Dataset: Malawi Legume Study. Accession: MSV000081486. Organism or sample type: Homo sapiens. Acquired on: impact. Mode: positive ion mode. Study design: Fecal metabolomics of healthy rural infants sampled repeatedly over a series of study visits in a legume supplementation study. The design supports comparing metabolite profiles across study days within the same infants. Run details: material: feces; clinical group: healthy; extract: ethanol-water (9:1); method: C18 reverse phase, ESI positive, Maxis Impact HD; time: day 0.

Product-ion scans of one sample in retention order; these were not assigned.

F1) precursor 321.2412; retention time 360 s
321.2398:9999, 295.1007:1759, 263.2387:1378, 263.1602:1056, 292.8853:821, 252.2330:792, 154.9456:762, 147.0388:733, 125.1340:704, 319.1838:674, 319.2274:645, 196.1728:616, 281.2496:586, 136.9338:528, 305.2444:528

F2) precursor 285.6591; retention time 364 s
184.0773:9999, 210.9604:4838, 244.0301:4194, 104.1061:3305, 210.9817:3144, 198.9706:2903, 158.0458:2661, 131.0027:2419, 191.1042:2419, 270.3241:2419, 136.9349:2339, 154.9402:2339, 228.9689:2339, 268.2963:2097, 269.8955:2097, 268.2621:2016, 118.9184:1936, 159.0792:1936

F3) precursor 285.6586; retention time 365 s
184.0757:9999, 136.9296:5161, 104.1096:5000, 76.0418:4194, 275.1605:4194, 198.9702:3708, 277.1542:3144, 228.9632:2741, 169.0485:2580, 276.8946:2580, 246.9819:2500, 263.0391:2419, 267.7287:2419, 240.0956:2258, 243.1252:2258, 97.1003:2097, 157.9010:2016, 278.0975:2016

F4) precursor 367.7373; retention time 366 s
277.1569:9999, 275.1551:7904, 104.1077:6450, 184.0762:5859, 268.1493:4650, 276.8805:4355, 257.1392:3252, 297.1624:2339, 298.1674:2070, 286.1601:1639, 180.9579:1612, 239.1367:1612, 297.6723:1532, 167.0463:1478, 131.0010:1451, 139.0323:1451, 293.1724:1398, 311.1835:1398

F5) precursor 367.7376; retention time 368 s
277.1576:9999, 275.1549:8222, 184.0747:3864, 297.1688:3271, 293.1678:2390, 286.1614:1915, 331.2125:1881, 136.9332:1831, 298.1675:1814, 104.1084:1797, 257.1446:1694, 316.1768:1661, 321.1627:1440, 276.1547:1423, 303.1467:1305, 210.9668:1288, 240.1029:1254, 216.9786:1102

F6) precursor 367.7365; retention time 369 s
277.1542:9999, 286.1595:5131, 184.0717:4868, 275.1510:4802, 240.1011:3222, 331.2127:2829, 104.1070:2763, 303.1451:2236, 246.9928:1908, 296.0585:1908, 112.9934:1875, 297.1702:1710, 257.1454:1644, 240.0661:1578, 276.1518:1481, 266.1489:1415, 268.1602:1349, 286.1346:1349

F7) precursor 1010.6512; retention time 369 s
518.3221:9999, 459.2495:3591, 519.3258:3222, 515.3145:1601, 104.1086:1095, 460.2523:772, 520.3325:677, 763.4728:299, 516.3183:289, 762.9789:262, 313.2707:255, 496.3460:248, 461.2499:235, 184.0737:228, 415.2264:201, 519.2606:201

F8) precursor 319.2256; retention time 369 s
319.2260:9999, 275.1548:996, 295.1401:392, 263.9998:294, 315.1808:287, 274.0059:257, 220.1785:249, 274.0500:249, 316.0145:249, 167.0422:234, 257.1462:219, 95.0817:189, 121.0661:181, 252.8870:181, 116.0022:174, 230.1592:166, 301.0578:166, 161.9239:159

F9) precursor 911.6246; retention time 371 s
911.6287:9999, 519.3331:1133, 104.1079:828, 681.3408:792, 459.2338:756, 515.3228:612, 532.3085:576, 648.1338:576, 825.6213:558, 207.0011:539, 109.0325:521, 664.1501:521, 858.2825:521, 874.4603:521, 708.3760:503, 104.0927:485, 136.9182:485, 450.7314:485

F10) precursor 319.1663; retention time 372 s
319.1704:9999, 89.0611:945, 223.9512:857, 81.0732:791, 241.0841:791, 276.1451:791, 282.0846:791, 294.1583:747, 317.2010:703, 281.1791:659, 260.9962:615, 277.3270:615, 183.9852:593, 267.0877:593, 311.0235:571, 296.1395:549, 152.0637:527, 295.0603:527

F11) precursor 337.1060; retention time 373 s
337.1046:9999, 314.1502:657, 277.1499:580, 335.0692:561, 181.0870:542, 247.0924:503, 221.0197:445, 83.0851:425, 179.0718:425, 116.0431:406, 182.0835:387, 316.1931:367, 258.9219:329, 321.0379:329

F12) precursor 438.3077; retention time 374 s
266.2874:9999, 267.2931:3085, 420.2919:2864, 98.9860:1625, 140.0660:1542, 198.0525:1378, 284.2891:1239, 377.2390:991, 161.0559:964, 421.2942:937, 157.0173:909, 233.0298:826, 339.2146:826, 403.1680:826, 402.2572:799, 377.1596:744, 342.0822:716, 396.2727:716

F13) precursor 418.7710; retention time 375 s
418.7711:9999, 303.1872:2242, 184.0686:1106, 285.1764:997, 322.2237:669, 417.2556:623, 380.2254:529, 385.4314:529, 331.1900:514, 180.9603:498, 385.2939:498, 321.1978:483, 228.9771:467, 249.1540:467, 296.0072:467, 139.0327:452, 210.9713:436, 288.1598:436

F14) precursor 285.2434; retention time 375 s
285.2414:9999, 109.1004:1510, 281.7173:1139, 132.0458:940, 125.0038:912, 85.1030:883, 191.1764:883, 162.9566:854, 253.0413:854, 229.2272:826, 258.1237:798, 211.2093:769, 230.9927:769, 175.1143:741, 125.1274:712, 172.9535:684, 233.0906:655, 95.0835:627

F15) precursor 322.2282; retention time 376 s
322.2288:9999, 217.1299:5346, 112.0291:2680, 303.1852:2112, 223.0509:1648, 131.0024:1450, 149.0139:1400, 121.0342:799, 167.0228:756, 285.1773:668, 211.2088:572, 85.1010:464, 218.1322:418, 285.2404:371, 304.1888:368, 95.0862:227, 123.1168:224, 109.1024:200

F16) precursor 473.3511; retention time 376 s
322.2280:9999, 322.7299:3549, 217.1302:1487, 112.0290:1372, 323.2302:935, 303.1864:926, 223.0502:860, 131.0019:517, 285.1776:444, 121.0346:421, 149.0105:334, 377.2240:330, 342.7386:296, 304.1888:235, 324.7249:221

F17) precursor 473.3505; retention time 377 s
322.2271:9999, 322.7303:3278, 112.0289:1826, 217.1293:1606, 223.0510:1034, 303.1846:890, 323.2320:825, 359.2125:637, 131.0030:590, 149.0145:520, 342.7401:468, 121.0352:411, 377.2285:347, 167.0247:326, 324.2223:321, 473.3557:290, 343.2417:279, 323.7305:248

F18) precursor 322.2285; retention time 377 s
322.2285:9999, 217.1291:7446, 112.0288:3542, 223.0493:1969, 303.1877:1610, 131.0027:1012, 285.1747:856, 121.0320:713, 149.0150:709, 218.1278:529, 95.0830:409, 167.0275:350, 304.1907:345, 285.2403:313, 99.0200:253, 123.0368:244, 168.0287:202, 113.9869:198

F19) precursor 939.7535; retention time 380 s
639.4880:9999, 357.2336:4716, 640.4896:4145, 339.2236:3723, 375.2428:2373, 641.4863:1188, 358.2357:988, 340.2260:824, 345.2395:430, 321.2108:372, 376.2489:361, 475.1698:257, 341.2375:233, 643.4769:216

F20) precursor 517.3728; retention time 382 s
517.3746:9999, 184.0741:2362, 459.2468:1051, 104.1083:624, 515.3179:572, 514.2578:489, 125.0051:458, 183.8791:458, 478.2638:447, 341.2142:427, 499.2804:375, 116.9829:343, 418.7689:333, 460.2543:323, 476.6945:323, 485.7916:323, 187.1158:312, 302.7119:312

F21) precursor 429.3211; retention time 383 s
429.3174:9999, 303.1848:2173, 309.2781:2057, 387.2024:1244, 426.3655:907, 427.3713:907, 405.2184:633, 347.2318:601, 310.2787:506, 341.2001:485, 147.0524:422, 406.2216:401, 427.7551:348, 321.1951:337, 276.1252:295, 151.0969:285, 95.0871:274, 123.0313:274

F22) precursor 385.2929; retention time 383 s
385.2922:9999, 303.1906:3105, 285.1840:998, 304.1745:758, 255.2125:647, 109.1054:610, 325.2411:591, 324.2215:573, 95.0905:554, 159.1175:554, 363.2519:554, 326.2027:536, 265.1804:499, 217.1020:481, 373.1971:481, 324.3180:444, 95.0178:425, 147.1195:425

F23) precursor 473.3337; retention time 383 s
233.1764:9999, 359.2048:5372, 133.0995:4926, 420.2033:4926, 199.0885:4775, 346.1836:4627, 385.2258:4627, 419.5047:4627, 389.1948:4477, 289.1235:4329, 321.6968:4329, 350.1074:4329, 136.1258:4030, 319.2078:4030, 267.1487:3732, 217.8962:3581, 299.2632:3433, 333.0117:3433

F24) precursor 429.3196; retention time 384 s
429.3207:9999, 427.3648:2047, 309.2790:1078, 426.3619:1067, 85.0283:829, 285.1753:550, 310.2844:431, 144.1022:377, 387.2023:366, 276.1594:355, 342.7413:345, 350.9204:345, 358.9394:345, 375.9775:345, 147.0674:323, 213.9632:291, 131.0792:280, 367.1898:280

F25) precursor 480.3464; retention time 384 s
480.3442:9999, 341.3036:6035, 181.0250:2673, 184.0717:2644, 104.1070:2585, 86.0941:1723, 360.2090:1609, 125.0007:1207, 240.1014:1006, 323.7172:977, 132.0423:948, 339.2964:948, 187.1759:920, 166.0611:890, 176.9578:862, 181.8331:862, 245.1385:862, 303.1729:833

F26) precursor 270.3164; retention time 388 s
270.3149:9999, 231.1228:730, 238.7917:730, 82.9444:631, 184.0634:631, 239.1201:592, 179.1466:572, 187.0306:513, 129.0719:473, 140.0683:454, 147.1206:454, 141.0039:434, 206.0098:395, 240.1243:375, 200.1535:335

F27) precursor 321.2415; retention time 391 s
321.2411:9999, 258.1511:714, 265.9874:580, 168.9252:506, 180.9830:461, 285.9919:431, 319.2241:402, 260.1524:372, 202.8912:312, 285.2258:298, 305.9673:298, 134.0303:283, 318.3697:268

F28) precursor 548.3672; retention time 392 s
548.3671:9999, 184.0765:2367, 461.2698:1349, 104.1101:1043, 208.0007:992, 164.0150:942, 123.1168:916, 546.4988:890, 373.2479:840, 97.1039:738, 136.9296:738, 478.6619:712, 230.9764:687, 502.0222:662, 475.1241:636, 218.0885:611, 335.1632:611, 205.1515:585

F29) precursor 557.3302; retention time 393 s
557.3255:9999, 334.1690:1097, 485.3121:1018, 375.2389:862, 513.0602:809, 420.7688:783, 476.1525:783, 397.8291:757, 509.1866:757, 477.2334:731, 411.1238:705, 513.1615:705, 329.2096:679, 475.2472:679, 537.2997:679, 359.0895:652, 311.2732:627, 370.3351:627

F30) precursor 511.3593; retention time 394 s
184.0757:9999, 104.1075:3192, 142.0266:3018, 511.3522:2279, 337.2798:1933, 338.2793:1887, 369.3533:1132, 124.9971:865, 155.0117:723, 147.1166:660, 91.0575:613, 196.0956:613, 79.0536:597, 299.1351:582, 325.2596:535, 369.3143:503, 287.2782:487, 327.2888:472
